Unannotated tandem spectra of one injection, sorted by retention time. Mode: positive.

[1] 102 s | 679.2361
+++ [above 50% of base peak] | 365.1349 / 337.1036
++ [10-50%] | 338.1031 / 366.1364
+ [below 10%] | 341.1255 / 398.9719 / 419.8850 / 561.5128 / 187.0056 / 267.1575 / 587.6265 / 368.1510 / 475.1092 / 519.5187 / 562.6912 / 149.0514 / 603.1205 / 651.5634 / 163.0756 / 474.9878 / 593.7050 / 367.1473

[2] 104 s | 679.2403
+++ [above 50% of base peak] | 365.1329
++ [10-50%] | 337.1038 / 366.1377 / 367.1366 / 243.0939
+ [below 10%] | 501.5768 / 503.3951 / 431.1542 / 150.0650 / 183.0275 / 313.0279 / 338.1099 / 346.1588 / 434.1482 / 468.1013 / 612.0781 / 136.0792 / 181.9854 / 241.1226 / 316.1239 / 353.1066 / 502.0800

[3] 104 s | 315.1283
+++ [above 50% of base peak] | 149.0591
++ [10-50%] | 105.0317 / 150.0604
+ [below 10%] | 151.0392 / 227.0274 / 246.0406 / 117.0347 / 155.0894 / 159.0661 / 281.2531 / 248.9964 / 95.0458 / 119.0826 / 117.9679 / 125.0968 / 273.0352 / 289.0247 / 313.0912 / 313.1511

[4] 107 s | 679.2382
+++ [above 50% of base peak] | 365.1340
++ [10-50%] | 337.1062 / 366.1391 / 338.1081
+ [below 10%] | 339.1325 / 175.1184 / 365.0679 / 340.1118 / 470.1166 / 169.8209 / 399.0271 / 596.2454 / 241.9662 / 345.0611 / 365.9764 / 526.2464 / 176.1011 / 199.0667 / 265.0201 / 473.1216 / 476.1319 / 669.8109

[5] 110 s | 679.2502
+++ [above 50% of base peak] | 365.1336 / 337.1019
++ [10-50%] | 366.1358 / 338.1048 / 367.1337
+ [below 10%] | 209.0027 / 565.3586 / 238.0516 / 246.0377 / 196.0767 / 414.0915 / 428.0968 / 428.2079 / 239.0742 / 574.8907 / 163.0679 / 337.1632 / 593.7919 / 657.3052 / 214.1327 / 677.3033 / 283.1169

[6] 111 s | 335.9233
+++ [above 50% of base peak] | 331.6719 / 151.0629 / 129.1035 / 149.0576 / 331.9310 / 330.8253 / 335.9258
++ [10-50%] | 173.0829 / 332.1768 / 159.1147 / 255.0724 / 333.1704 / 102.0573 / 143.1163 / 303.1251 / 105.0331 / 200.9084 / 205.0762 / 217.0753 / 240.1421 / 253.1297 / 326.9364

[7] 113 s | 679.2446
+++ [above 50% of base peak] | 365.1356 / 337.1037
++ [10-50%] | 366.1384 / 338.1034
+ [below 10%] | 367.1421 / 607.2968 / 361.2036 / 164.0492 / 344.1606 / 235.0883 / 262.0186 / 552.6060 / 591.1407 / 592.1433 / 646.0882 / 284.1245 / 301.0688 / 333.0032 / 422.0873 / 431.4845 / 450.6695 / 163.0348

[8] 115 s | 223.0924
+++ [above 50% of base peak] | 223.0926
+ [below 10%] | 97.9677 / 99.0431 / 184.0701 / 159.9692 / 167.0731 / 208.1386 / 139.0735 / 141.9391 / 147.0749 / 150.0896 / 97.0646 / 141.9615 / 142.9547 / 171.1170 / 113.9603 / 95.0537 / 130.0686 / 181.0552 / 199.0248 / 205.0723 / 177.0577

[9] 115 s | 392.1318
+++ [above 50% of base peak] | 303.0844
++ [10-50%] | 151.0378 / 304.0890 / 123.0435 / 119.0491
+ [below 10%] | 105.0305 / 197.1054 / 147.0433 / 149.0586 / 260.9901 / 327.0515 / 135.0261 / 149.0198 / 161.0584 / 165.0210 / 211.0745 / 298.9101 / 305.0997 / 306.0864 / 325.0878 / 346.6551 / 355.1761

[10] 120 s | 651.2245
+++ [above 50% of base peak] | 337.1033 / 291.0833
++ [10-50%] | 338.1050 / 139.0363 / 292.0919 / 199.0962
+ [below 10%] | 123.0427 / 147.0404 / 633.1619 / 207.0661 / 365.1377 / 105.0311 / 107.0847 / 147.9829 / 579.3041 / 301.0890 / 91.0534 / 364.2104 / 437.5356 / 124.0541 / 179.0314 / 181.0830

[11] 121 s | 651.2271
+++ [above 50% of base peak] | 337.1032
++ [10-50%] | 338.1078 / 139.0389 / 365.1381 / 291.0893
+ [below 10%] | 559.7051 / 339.1468 / 314.1126 / 462.2188 / 597.2951 / 635.1243 / 111.0440 / 173.1274 / 189.0667 / 325.1594 / 362.1227 / 594.0537 / 165.0484 / 220.0823 / 257.0672 / 461.3601 / 484.1656

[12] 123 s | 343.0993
+++ [above 50% of base peak] | 163.0739
++ [10-50%] | 105.0324 / 181.0498 / 199.0550 / 164.0784 / 193.0467
+ [below 10%] | 327.0813 / 325.0907 / 109.0294 / 343.0980 / 123.0422 / 120.0654 / 97.0333 / 182.0517 / 317.1030 / 328.2068 / 114.0622 / 248.0565 / 299.0786 / 140.0506 / 175.1239 / 176.9387

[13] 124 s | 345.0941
+++ [above 50% of base peak] | 163.0750 / 105.0328
++ [10-50%] | 193.0491 / 123.0418 / 327.0870 / 165.0502 / 317.1021 / 164.0773
+ [below 10%] | 113.0644 / 147.0470 / 183.0666 / 163.0381 / 309.0803 / 171.0984 / 185.0784 / 275.0532 / 124.0430 / 243.1153 / 119.0480 / 181.0546 / 235.0509 / 282.0610

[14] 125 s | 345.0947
+++ [above 50% of base peak] | 163.0748
++ [10-50%] | 105.0333 / 193.0507 / 165.0542 / 327.0872 / 123.0432 / 164.0782 / 106.0352 / 317.0982
+ [below 10%] | 343.1134 / 163.0401 / 147.0389 / 194.0491 / 214.1185 / 125.0638 / 139.0315 / 203.0816 / 135.0425 / 168.0925 / 194.0750 / 311.1672 / 254.1000

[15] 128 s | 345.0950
+++ [above 50% of base peak] | 163.0745 / 105.0327
++ [10-50%] | 193.0489 / 164.0777 / 185.0793 / 327.0974 / 123.0421 / 165.0544 / 345.0973 / 181.0492
+ [below 10%] | 177.0523 / 281.0632 / 145.0613 / 246.0657 / 325.0912 / 195.0304 / 197.0439 / 216.1389 / 111.0481 / 140.0481 / 163.0414 / 169.0654

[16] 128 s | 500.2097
+++ [above 50% of base peak] | 137.0588
++ [10-50%] | 303.1197 / 138.0651
+ [below 10%] | 286.1175 / 378.9799 / 382.7318 / 159.1189 / 249.1348 / 268.0616 / 448.1117 / 193.9999 / 209.0603 / 246.0627 / 283.0668 / 94.0407 / 132.0852 / 161.0584 / 171.0748 / 245.0907 / 275.1057 / 283.1136 / 355.1274

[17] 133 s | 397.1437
+++ [above 50% of base peak] | 397.1464
++ [10-50%] | 209.0779 / 210.0837 / 251.1284
+ [below 10%] | 337.1034 / 211.0946 / 235.0988 / 167.0671 / 328.6569 / 148.0433 / 236.0772 / 250.0833 / 338.1130 / 115.0538 / 161.1113 / 195.1008 / 288.0928 / 137.0621 / 139.0406 / 165.0669 / 247.1679 / 135.0561

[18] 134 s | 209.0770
+++ [above 50% of base peak] | 209.0772
++ [10-50%] | 178.0621 / 149.0592 / 194.0543
+ [below 10%] | 181.0841 / 105.0337 / 107.0442 / 161.0936 / 179.0366 / 125.0984 / 147.1142 / 143.8450 / 158.0623 / 188.0892 / 117.0886 / 123.0498 / 95.0498 / 123.1145 / 144.9535 / 151.1069 / 97.0645 / 109.0293

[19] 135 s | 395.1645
+++ [above 50% of base peak] | 209.0786
++ [10-50%] | 210.0802 / 167.0712
+ [below 10%] | 333.1341 / 305.1047 / 199.0696 / 372.6666 / 134.0483 / 213.0576 / 105.0698 / 190.9630 / 271.1169 / 134.0322 / 185.0802 / 226.1461 / 223.0979 / 225.0502 / 237.0771 / 340.1670 / 356.7138 / 380.1573 / 120.0783

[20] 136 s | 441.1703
+++ [above 50% of base peak] | 441.1727
+ [below 10%] | 340.1011 / 167.0268 / 151.0459 / 161.0559 / 225.1398 / 140.0411 / 163.0817 / 199.0669 / 227.0620 / 337.1013 / 419.7383 / 239.0773 / 389.8669 / 110.0698 / 193.0679 / 197.0747 / 239.1050 / 287.1589 / 360.1203 / 438.1554 / 439.2005

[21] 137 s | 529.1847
+++ [above 50% of base peak] | 529.1881
++ [10-50%] | 153.0192
+ [below 10%] | 214.0512 / 309.1289 / 418.6635 / 426.1943 / 110.0725 / 170.0724 / 197.1081 / 527.1273 / 136.0885 / 450.1466 / 215.0967 / 219.0629 / 239.1541 / 307.1815 / 447.1315 / 169.0473 / 508.2534 / 188.0755 / 209.1148 / 213.0518

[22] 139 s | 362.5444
+++ [above 50% of base peak] | 163.0735
++ [10-50%] | 343.1523 / 105.0329 / 164.0772
+ [below 10%] | 98.0189 / 329.1257 / 106.0343 / 167.0705 / 194.0387 / 201.1230 / 215.0997 / 167.9814 / 124.0479 / 169.0241 / 311.1282 / 252.0712 / 283.1671 / 147.0459 / 267.0795 / 130.1003 / 168.0820 / 197.1640

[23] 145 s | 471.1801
+++ [above 50% of base peak] | 471.1832
+ [below 10%] | 243.0862 / 181.0473 / 235.0918 / 155.0709 / 207.0673 / 209.0793 / 234.0841 / 213.0752 / 355.1425 / 104.0635 / 195.0642 / 225.0832 / 464.4872 / 468.6655 / 121.0280 / 219.0618 / 233.8831 / 241.0736 / 284.0478 / 157.9975 / 180.1024

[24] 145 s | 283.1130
+++ [above 50% of base peak] | 283.1151
++ [10-50%] | 265.1417 / 281.1321 / 211.0919 / 209.1156 / 253.0950 / 249.1462 / 125.0977 / 266.1439 / 268.0845 / 126.0974 / 201.1228 / 116.1054 / 153.0857 / 208.0383 / 212.1073 / 183.1461 / 173.1505 / 191.0978 / 214.0252 / 242.2480
+ [below 10%] | 188.0784

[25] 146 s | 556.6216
+++ [above 50% of base peak] | 347.1481
++ [10-50%] | 556.6210 / 348.1473 / 377.1584 / 175.0774 / 129.1012 / 365.1332
+ [below 10%] | 329.1326 / 215.1398 / 297.1677 / 378.1609 / 337.0919 / 149.0580 / 193.0914 / 297.1178 / 181.0875 / 168.0708 / 283.1478 / 167.0691 / 239.0652 / 394.1815 / 137.0599

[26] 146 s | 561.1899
+++ [above 50% of base peak] | 561.1916
++ [10-50%] | 131.0515
+ [below 10%] | 349.1482 / 130.0800 / 229.0557 / 370.1076 / 533.1589 / 265.1078 / 469.1609 / 155.1057 / 523.2915 / 249.1255 / 304.1855 / 355.0714 / 379.1156 / 384.1063 / 399.0714 / 532.2159 / 160.9576 / 249.1475 / 337.1176 / 558.6993

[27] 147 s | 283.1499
+++ [above 50% of base peak] | 283.1508
++ [10-50%] | 281.1324 / 265.1379
+ [below 10%] | 127.0795 / 281.0923 / 207.1008 / 209.1123 / 223.1326 / 265.2505 / 181.0885 / 193.0849 / 109.0275 / 115.0561 / 137.1112 / 157.1017 / 183.0948 / 259.0828 / 129.0843 / 139.1065 / 218.0639 / 267.0948 / 106.0729

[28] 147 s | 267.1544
+++ [above 50% of base peak] | 267.1555
++ [10-50%] | 249.1113 / 265.1410 / 250.1104
+ [below 10%] | 246.1348 / 115.0571 / 137.0584 / 189.0888 / 227.1282 / 117.0700 / 131.0513 / 139.1088 / 189.1270 / 202.0855 / 215.0679 / 232.1322 / 92.0598 / 129.0707 / 161.0662 / 195.0567 / 222.0779 / 251.1247

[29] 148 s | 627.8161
+++ [above 50% of base peak] | 627.8205
++ [10-50%] | 283.1511 / 365.1361 / 284.1558
+ [below 10%] | 283.1073 / 366.1426 / 225.1520 / 266.1453 / 453.1824 / 129.1001 / 329.1586 / 253.0923 / 106.0463 / 326.1705 / 181.1039 / 285.1266 / 492.1520 / 367.7213 / 404.1156 / 134.0531 / 298.1375 / 482.2153

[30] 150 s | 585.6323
+++ [above 50% of base peak] | 585.6353
+ [below 10%] | 189.0855 / 186.1228 / 480.2281 / 199.0724 / 129.1019 / 159.1108 / 203.0648 / 110.0690 / 171.0791 / 323.1453 / 553.8000 / 217.0836 / 229.1224 / 504.2687 / 383.2138 / 126.0537 / 579.2854 / 337.0955 / 272.1230 / 361.1479 / 391.1674

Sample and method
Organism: Homo sapiens
Instrument: maXis
Preparation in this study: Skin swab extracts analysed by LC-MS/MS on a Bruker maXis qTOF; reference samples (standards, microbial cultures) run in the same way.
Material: skin swab
Project: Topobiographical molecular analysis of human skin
